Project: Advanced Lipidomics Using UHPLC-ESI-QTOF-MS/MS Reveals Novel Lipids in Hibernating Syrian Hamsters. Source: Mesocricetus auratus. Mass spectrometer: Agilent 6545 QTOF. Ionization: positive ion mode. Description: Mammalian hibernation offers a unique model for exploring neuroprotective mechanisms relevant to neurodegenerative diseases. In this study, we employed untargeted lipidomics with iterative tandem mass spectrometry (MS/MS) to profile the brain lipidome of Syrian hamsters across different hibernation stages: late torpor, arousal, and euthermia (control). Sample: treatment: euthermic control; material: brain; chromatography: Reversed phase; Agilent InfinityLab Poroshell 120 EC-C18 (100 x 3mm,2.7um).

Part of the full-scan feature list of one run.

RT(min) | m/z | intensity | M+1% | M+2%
9.66 | 465.386 | 6.0e2 | - | -
9.66 | 449.394 | 5.2e2 | - | -
9.67 | 1584.098 | 4.4e3 | 96 | 52
9.67 | 1024.465 | 2.1e3 | 66 | -
9.67 | 921.496 | 1.3e3 | - | -
9.67 | 796.077 | 8.0e2 | - | -
9.67 | 785.528 | 7.2e2 | - | -
9.67 | 651.533 | 6.1e2 | - | -
9.67 | 956.473 | 6.0e2 | - | -
9.67 | 285.335 | 5.9e2 | - | -
9.67 | 1337.757 | 5.6e2 | - | -
9.67 | 926.786 | 5.6e2 | - | -
9.67 | 974.508 | 5.4e2 | - | -
9.69 | 800.660 | 4.2e3 | 48 | 18
9.69 | 746.613 | 3.7e3 | - | -
9.69 | 830.509 | 2.7e3 | 54 | 31
9.69 | 878.507 | 2.3e3 | 46 | -
9.69 | 1650.043 | 1.8e3 | 104 | 60
9.69 | 1606.080 | 1.8e3 | 120 | 50
9.69 | 894.477 | 8.5e2 | - | -
9.69 | 585.445 | 6.4e2 | - | -
9.69 | 1600.126 | 6.2e2 | 96 | -
9.69 | 586.458 | 5.2e2 | - | -
9.71 | 804.666 | 5.0e3 | 49 | 15
9.71 | 396.308 | 2.0e3 | - | -
9.71 | 1628.062 | 1.7e3 | 117 | 53
9.71 | 876.510 | 1.5e3 | 62 | -
9.71 | 1578.144 | 1.5e3 | 84 | 64
9.71 | 944.515 | 1.4e3 | 60 | -
9.71 | 1000.522 | 7.8e2 | - | -
9.71 | 798.601 | 7.6e2 | 67 | -
9.71 | 958.511 | 6.5e2 | - | -
9.71 | 1243.284 | 5.9e2 | 143 | -
9.72 | 423.336 | 4.7e3 | 28 | -
9.72 | 918.521 | 4.0e3 | 59 | 19
9.72 | 457.321 | 3.8e3 | 28 | -
9.72 | 783.650 | 2.6e3 | 29 | -
9.72 | 415.274 | 1.6e3 | - | -
9.72 | 823.647 | 1.6e3 | 28 | -
9.72 | 727.582 | 9.3e2 | - | -
9.72 | 852.492 | 9.0e2 | - | -
9.72 | 1622.109 | 8.5e2 | 99 | -
9.72 | 131.162 | 7.9e2 | - | -
9.72 | 826.560 | 7.8e2 | - | -
9.72 | 935.512 | 7.4e2 | - | -
9.72 | 864.625 | 6.5e2 | - | -
9.72 | 922.500 | 6.5e2 | - | -
9.72 | 471.324 | 6.0e2 | - | -
9.72 | 1032.513 | 5.1e2 | - | -
9.74 | 838.527 | 3.4e3 | - | -
9.74 | 747.614 | 2.6e3 | - | -
9.74 | 817.573 | 2.2e3 | - | -
9.74 | 437.352 | 2.0e3 | - | -
9.74 | 924.581 | 1.5e3 | 56 | -
9.74 | 893.560 | 1.5e3 | 51 | -
9.74 | 1510.083 | 9.9e2 | 92 | 62
9.74 | 1016.517 | 8.5e2 | 56 | -
9.74 | 664.623 | 5.2e2 | - | -
9.74 | 457.289 | 5.2e2 | - | -
9.76 | 429.289 | 5.1e3 | 27 | 10
9.76 | 950.597 | 3.2e3 | 55 | 27
9.76 | 916.580 | 1.3e3 | - | -
9.76 | 741.598 | 1.3e3 | 48 | -
9.76 | 711.539 | 1.1e3 | - | -
9.76 | 866.542 | 5.8e2 | - | -
9.76 | 888.622 | 5.5e2 | - | -
9.76 | 361.223 | 5.2e2 | - | -
9.77 | 598.588 | 2.0e3 | 37 | -
9.77 | 733.594 | 1.2e3 | - | -
9.77 | 515.347 | 6.5e2 | - | -
9.77 | 540.533 | 6.3e2 | - | -
9.77 | 1106.468 | 6.0e2 | - | -
9.77 | 972.582 | 5.3e2 | - | -
9.77 | 559.376 | 5.2e2 | - | -
9.77 | 906.634 | 5.1e2 | - | -
9.79 | 844.506 | 1.2e3 | 52 | -
9.79 | 1032.598 | 7.5e2 | - | -
9.79 | 210.197 | 5.5e2 | - | -
9.79 | 192.138 | 5.4e2 | - | -
9.81 | 762.502 | 4.8e3 | 45 | 12
9.81 | 813.674 | 1.2e3 | - | -
9.82 | 950.449 | 7.1e2 | - | -
9.84 | 848.558 | 1.5e3 | 61 | -
9.84 | 940.579 | 1.2e3 | 41 | -
9.84 | 917.568 | 1.0e3 | - | -
9.84 | 254.138 | 8.1e2 | - | -
9.84 | 978.539 | 7.8e2 | - | -
9.84 | 745.619 | 6.2e2 | - | -
9.84 | 863.554 | 5.5e2 | - | -
9.86 | 818.570 | 4.9e3 | 54 | 21
9.86 | 769.627 | 8.3e2 | - | -
9.86 | 754.617 | 7.3e2 | - | -
9.86 | 170.998 | 6.0e2 | - | -
9.86 | 797.582 | 5.5e2 | - | -
9.87 | 874.571 | 8.2e2 | 53 | -
9.87 | 268.998 | 6.9e2 | - | -
9.87 | 202.180 | 5.2e2 | - | -
9.89 | 914.585 | 2.1e3 | 59 | -
9.89 | 839.558 | 9.5e2 | - | -
9.89 | 568.335 | 8.1e2 | - | -
9.89 | 355.368 | 6.8e2 | - | -
9.89 | 272.259 | 6.7e2 | - | -
9.89 | 122.055 | 5.3e2 | - | -
9.91 | 1020.528 | 7.2e2 | - | -
9.92 | 309.227 | 8.8e2 | - | -
9.92 | 258.181 | 7.2e2 | - | -
9.92 | 659.514 | 5.7e2 | - | -
9.94 | 772.525 | 1.8e3 | - | -
9.94 | 740.603 | 1.1e3 | - | -
9.94 | 794.506 | 8.6e2 | 64 | -
9.94 | 202.217 | 6.7e2 | - | -
9.94 | 152.143 | 6.0e2 | - | -
9.96 | 780.595 | 2.7e3 | 53 | -
9.96 | 748.527 | 9.4e2 | - | -
9.96 | 178.130 | 7.9e2 | - | -
9.96 | 816.665 | 7.4e2 | 49 | -
9.96 | 393.297 | 5.5e2 | - | -
9.96 | 770.508 | 5.4e2 | - | -
9.97 | 596.591 | 1.9e3 | 24 | -
9.97 | 758.613 | 1.6e3 | 53 | -
9.97 | 605.550 | 5.8e2 | - | -
9.97 | 171.157 | 5.6e2 | - | -
9.99 | 726.543 | 3.6e3 | 50 | -
9.99 | 287.208 | 9.8e2 | - | -
9.99 | 325.228 | 7.2e2 | - | -
9.99 | 854.639 | 5.6e2 | - | -
9.99 | 210.113 | 5.5e2 | - | -
10.01 | 230.957 | 6.9e2 | - | -
10.01 | 228.195 | 6.3e2 | - | -
10.01 | 338.254 | 6.2e2 | - | -
10.01 | 462.289 | 6.0e2 | - | -
10.01 | 540.404 | 5.1e2 | - | -
10.02 | 550.628 | 3.9e3 | 41 | -
10.02 | 148.954 | 6.2e2 | - | -
10.04 | 595.588 | 4.0e3 | - | -
10.04 | 164.924 | 7.8e2 | - | -
10.06 | 870.520 | 2.0e3 | 53 | -
10.06 | 537.535 | 1.4e3 | 45 | -
10.06 | 553.370 | 1.2e3 | 42 | -
10.06 | 517.416 | 1.2e3 | - | -
10.06 | 178.125 | 1.1e3 | - | -
10.06 | 831.509 | 7.3e2 | - | -
10.06 | 886.510 | 5.3e2 | - | -
10.07 | 976.464 | 1.4e3 | 58 | -
10.07 | 539.398 | 1.0e3 | - | -
10.07 | 252.124 | 5.9e2 | - | -
10.09 | 762.644 | 6.4e2 | - | -
10.09 | 367.269 | 6.3e2 | - | -
10.09 | 873.495 | 5.5e2 | - | -
10.09 | 603.532 | 5.1e2 | - | -
10.09 | 240.153 | 5.1e2 | - | -
10.11 | 782.507 | 7.5e2 | - | -
10.11 | 682.633 | 6.4e2 | - | -
10.11 | 251.186 | 5.9e2 | - | -
10.11 | 337.147 | 5.1e2 | - | -
10.12 | 684.203 | 1.8e3 | 69 | 59
10.14 | 737.551 | 1.3e3 | - | -
10.14 | 1512.097 | 1.3e3 | 86 | 61
10.14 | 858.598 | 1.1e3 | 69 | -
10.14 | 828.504 | 9.9e2 | 48 | -
10.14 | 279.093 | 7.3e2 | - | -
10.14 | 772.625 | 6.8e2 | - | -
10.14 | 221.117 | 6.6e2 | - | -
10.14 | 979.496 | 6.5e2 | - | -
10.14 | 1085.445 | 5.1e2 | - | -
10.16 | 894.669 | 4.9e3 | 62 | 21
10.16 | 773.625 | 2.5e3 | - | -
10.16 | 777.647 | 2.4e3 | 56 | -
10.16 | 574.514 | 1.7e3 | - | -
10.16 | 1001.467 | 1.2e3 | 44 | -
10.16 | 896.520 | 1.1e3 | - | -
10.16 | 132.102 | 6.9e2 | - | -
10.16 | 976.521 | 6.3e2 | - | -
10.16 | 838.689 | 6.2e2 | - | -
10.16 | 950.507 | 6.1e2 | - | -
10.16 | 799.628 | 5.6e2 | - | -
10.17 | 738.544 | 3.6e3 | 48 | -
10.17 | 854.506 | 2.2e3 | 47 | -
10.17 | 806.640 | 1.9e3 | 54 | 29
10.17 | 552.535 | 1.5e3 | 49 | -
10.17 | 910.510 | 1.3e3 | 47 | -
10.17 | 1580.060 | 9.3e2 | 88 | -
10.17 | 870.477 | 7.7e2 | - | -
10.17 | 736.525 | 5.9e2 | - | -
10.19 | 457.321 | 4.7e3 | 30 | 12
10.19 | 894.520 | 3.9e3 | - | -
10.19 | 755.607 | 3.5e3 | 44 | -
10.19 | 1536.097 | 2.6e3 | 95 | 51
10.19 | 784.665 | 2.3e3 | 56 | -
10.19 | 415.274 | 2.0e3 | 25 | -
10.19 | 806.508 | 1.8e3 | 42 | -
10.19 | 714.543 | 1.7e3 | 46 | -
10.19 | 599.460 | 1.4e3 | - | -
10.19 | 852.510 | 1.3e3 | 51 | -
10.19 | 897.497 | 1.2e3 | 54 | -
10.19 | 1558.079 | 1.2e3 | 86 | 53
10.19 | 534.524 | 1.0e3 | - | -
10.19 | 992.517 | 9.1e2 | - | -
10.19 | 1602.044 | 8.8e2 | 95 | 65
10.19 | 471.323 | 8.6e2 | - | -
10.19 | 1082.468 | 8.4e2 | 60 | -
10.19 | 830.682 | 6.7e2 | - | -
10.19 | 696.437 | 6.2e2 | - | -
10.19 | 433.284 | 5.5e2 | - | -
10.19 | 539.514 | 5.4e2 | - | -
10.19 | 932.474 | 5.2e2 | - | -
10.19 | 1207.284 | 5.1e2 | 125 | -
10.21 | 437.351 | 2.4e3 | - | -
10.21 | 792.622 | 1.7e3 | 47 | 99
10.21 | 798.540 | 1.5e3 | 65 | -
10.21 | 920.515 | 1.3e3 | 52 | -
10.21 | 760.527 | 9.3e2 | 69 | -
10.21 | 627.533 | 8.3e2 | 62 | -
10.21 | 864.623 | 8.2e2 | - | -
10.21 | 775.545 | 7.9e2 | - | -
10.21 | 1006.743 | 7.6e2 | 69 | -
10.21 | 383.269 | 7.1e2 | - | -
10.21 | 757.555 | 6.1e2 | - | -
10.21 | 835.673 | 5.2e2 | - | -
10.22 | 792.671 | 4.7e3 | 55 | 15
10.22 | 129.109 | 6.9e2 | - | -
10.22 | 372.323 | 6.9e2 | - | -
10.22 | 445.305 | 6.5e2 | - | -
10.22 | 126.127 | 6.1e2 | - | -
10.24 | 890.638 | 4.3e3 | 55 | 26
10.24 | 1000.464 | 2.4e3 | - | -
10.24 | 895.523 | 2.2e3 | - | -
10.24 | 835.611 | 1.2e3 | - | -
10.24 | 908.585 | 7.4e2 | - | -
10.24 | 648.628 | 6.5e2 | - | -
10.24 | 766.654 | 6.0e2 | - | -
10.24 | 175.119 | 5.9e2 | - | -
10.24 | 872.629 | 5.8e2 | - | -
10.24 | 642.610 | 5.3e2 | - | -
10.24 | 559.376 | 5.2e2 | - | -
10.24 | 252.124 | 5.2e2 | - | -
10.26 | 934.602 | 4.5e3 | 56 | 23
10.26 | 1016.605 | 1.4e3 | 56 | -
10.26 | 727.583 | 9.1e2 | - | -
10.26 | 100.113 | 7.1e2 | - | -
10.26 | 559.431 | 5.9e2 | - | -
10.27 | 498.486 | 5.2e2 | - | -
10.29 | 131.162 | 9.2e2 | - | -
10.29 | 767.604 | 8.3e2 | - | -
10.31 | 774.542 | 1.6e3 | - | -
10.31 | 820.522 | 7.3e2 | - | -
10.31 | 835.528 | 5.7e2 | - | -
10.31 | 1122.549 | 5.3e2 | - | -
10.32 | 796.523 | 8.2e2 | - | -
10.32 | 624.604 | 6.1e2 | - | -
10.32 | 144.103 | 5.7e2 | - | -
10.32 | 382.281 | 5.1e2 | - | -
10.36 | 813.619 | 2.9e3 | 29 | -
10.36 | 178.124 | 1.0e3 | - | -
10.39 | 285.229 | 3.3e3 | - | -
10.39 | 151.121 | 5.5e2 | - | -
10.39 | 337.147 | 5.1e2 | - | -
10.41 | 154.141 | 6.7e2 | - | -
10.41 | 765.568 | 5.3e2 | - | -
10.42 | 188.968 | 1.1e3 | - | -
10.42 | 135.044 | 6.7e2 | - | -
10.42 | 120.983 | 5.3e2 | - | -
10.42 | 152.144 | 5.3e2 | - | -
10.42 | 264.964 | 5.1e2 | - | -
10.46 | 740.553 | 6.1e2 | 74 | -
10.46 | 210.113 | 5.5e2 | - | -
10.47 | 206.913 | 7.6e2 | - | -
10.47 | 759.636 | 7.1e2 | 55 | -
10.47 | 784.629 | 6.1e2 | - | -
10.49 | 198.993 | 1.2e3 | - | -
10.49 | 806.614 | 6.5e2 | - | -
10.49 | 714.586 | 6.5e2 | - | -
10.49 | 860.537 | 5.3e2 | - | -
10.51 | 316.234 | 8.3e2 | - | -
10.51 | 228.984 | 6.4e2 | - | -
10.51 | 232.930 | 6.1e2 | - | -
10.51 | 824.617 | 5.9e2 | - | -
10.56 | 789.619 | 1.4e3 | 53 | -
10.56 | 818.602 | 8.3e2 | 52 | -
10.56 | 400.345 | 7.2e2 | - | -
10.56 | 242.977 | 6.9e2 | - | -
10.56 | 251.185 | 6.5e2 | - | -
10.56 | 616.465 | 5.2e2 | - | -
10.57 | 824.658 | 2.5e3 | - | -
10.57 | 832.635 | 8.1e2 | 48 | -
10.57 | 640.621 | 5.3e2 | - | -
10.59 | 926.597 | 1.3e3 | 67 | -
10.59 | 551.503 | 1.0e3 | 46 | -
10.59 | 226.134 | 8.3e2 | - | -
10.61 | 313.274 | 1.3e3 | 28 | -
10.61 | 268.998 | 9.2e2 | - | -
10.61 | 324.229 | 5.3e2 | - | -
10.62 | 178.124 | 1.1e3 | - | -
10.62 | 825.661 | 1.0e3 | 41 | -
10.62 | 952.612 | 9.5e2 | 66 | -
10.62 | 186.994 | 6.1e2 | - | -
10.64 | 850.673 | 1.6e3 | - | -
10.64 | 742.618 | 1.2e3 | 52 | -
10.64 | 848.616 | 8.5e2 | 58 | -
10.64 | 170.998 | 7.4e2 | - | -
10.66 | 828.692 | 4.1e3 | 47 | 15
10.66 | 764.599 | 1.2e3 | 50 | -
10.66 | 393.297 | 7.1e2 | - | -
10.66 | 279.159 | 5.6e2 | - | -
10.66 | 180.127 | 5.4e2 | - | -
10.67 | 726.543 | 7.6e2 | 73 | -
10.67 | 526.293 | 6.7e2 | - | -
10.67 | 165.137 | 5.2e2 | - | -
10.69 | 148.954 | 1.3e3 | - | -
10.69 | 176.139 | 8.7e2 | - | -
10.69 | 250.143 | 8.2e2 | - | -
10.69 | 851.676 | 8.0e2 | - | -
10.69 | 202.962 | 7.3e2 | - | -
10.69 | 637.606 | 6.9e2 | - | -
10.69 | 820.617 | 6.4e2 | 48 | -
10.69 | 132.102 | 6.3e2 | - | -
10.71 | 165.055 | 9.5e2 | - | -
10.71 | 357.147 | 7.4e2 | - | -
10.71 | 190.126 | 5.5e2 | - | -
10.72 | 230.957 | 1.1e3 | - | -
10.72 | 152.107 | 9.3e2 | - | -
10.72 | 132.138 | 5.3e2 | - | -
10.72 | 385.179 | 5.3e2 | - | -
10.74 | 106.966 | 1.7e3 | - | -
10.74 | 202.217 | 9.7e2 | - | -
10.74 | 766.572 | 8.0e2 | - | -
10.74 | 110.084 | 7.0e2 | - | -
10.74 | 103.956 | 6.1e2 | - | -
10.76 | 636.603 | 1.3e3 | - | -
10.76 | 164.924 | 1.1e3 | - | -
10.77 | 796.582 | 2.1e3 | 52 | -
10.79 | 190.942 | 2.5e3 | - | -
10.79 | 777.609 | 9.4e2 | - | -
10.79 | 286.232 | 8.4e2 | - | -
10.79 | 633.581 | 5.9e2 | - | -
10.81 | 838.512 | 5.6e2 | - | -
10.82 | 796.523 | 3.7e3 | 51 | -
10.82 | 832.652 | 1.6e3 | 57 | -
10.82 | 742.572 | 1.1e3 | 54 | -
10.82 | 878.525 | 1.0e3 | 72 | -
10.82 | 984.469 | 7.7e2 | 65 | -
10.82 | 566.428 | 5.9e2 | - | -
10.82 | 122.054 | 5.1e2 | - | -
10.84 | 676.527 | 3.3e3 | 40 | -
10.86 | 178.123 | 9.2e2 | - | -
10.86 | 698.510 | 7.6e2 | - | -
10.87 | 162.113 | 8.0e2 | - | -
10.87 | 240.153 | 5.7e2 | - | -
10.87 | 154.141 | 5.2e2 | - | -
10.89 | 381.340 | 5.3e2 | - | -
10.91 | 811.612 | 8.7e2 | - | -
10.91 | 797.623 | 6.5e2 | - | -
10.92 | 595.531 | 7.1e2 | - | -
10.92 | 918.516 | 6.1e2 | 76 | -
10.92 | 1090.472 | 6.1e2 | - | -
10.92 | 878.482 | 5.8e2 | - | -
10.94 | 862.512 | 1.3e3 | 59 | -
10.94 | 778.639 | 7.6e2 | - | -
10.94 | 339.289 | 7.0e2 | - | -
10.94 | 577.519 | 6.8e2 | - | -
10.96 | 815.635 | 4.5e3 | 56 | 18
10.96 | 1008.469 | 1.9e3 | 48 | -
10.96 | 228.179 | 8.6e2 | - | -
10.96 | 928.519 | 8.6e2 | 52 | -
10.96 | 814.516 | 6.6e2 | 51 | -
10.96 | 477.310 | 5.5e2 | - | -
10.96 | 836.498 | 5.1e2 | - | -
10.97 | 902.525 | 3.1e3 | 49 | -
10.97 | 814.677 | 1.8e3 | - | -
10.97 | 157.140 | 7.1e2 | - | -
10.97 | 345.232 | 6.0e2 | - | -
10.97 | 149.100 | 5.9e2 | - | -
10.97 | 1552.108 | 5.5e2 | 93 | -
10.97 | 939.598 | 5.1e2 | - | -
10.97 | 840.692 | 5.1e2 | - | -
10.99 | 796.665 | 1.4e3 | 64 | -
10.99 | 905.501 | 7.6e2 | - | -
10.99 | 860.519 | 7.4e2 | - | -
10.99 | 386.381 | 6.3e2 | - | -
10.99 | 1000.522 | 5.2e2 | - | -
11.01 | 813.620 | 3.5e3 | 35 | -
11.01 | 807.577 | 9.8e2 | 49 | -
11.01 | 133.086 | 7.4e2 | - | -
11.01 | 858.598 | 6.8e2 | - | -
11.01 | 202.180 | 6.6e2 | - | -
11.02 | 938.598 | 6.4e2 | - | -
11.04 | 400.292 | 7.4e2 | - | -
11.04 | 871.672 | 7.3e2 | - | -
11.04 | 250.145 | 6.7e2 | - | -
11.04 | 440.357 | 5.2e2 | - | -
11.06 | 699.566 | 3.2e3 | 48 | -
11.06 | 859.602 | 5.6e2 | - | -
11.07 | 800.617 | 3.5e3 | 54 | -
11.07 | 663.493 | 2.8e3 | 46 | -
11.07 | 894.668 | 2.1e3 | 56 | -
11.07 | 930.534 | 7.8e2 | - | -
11.07 | 465.389 | 6.4e2 | - | -
11.07 | 907.516 | 5.4e2 | - | -
11.09 | 658.538 | 3.4e3 | 40 | -
11.09 | 870.669 | 1.3e3 | - | -
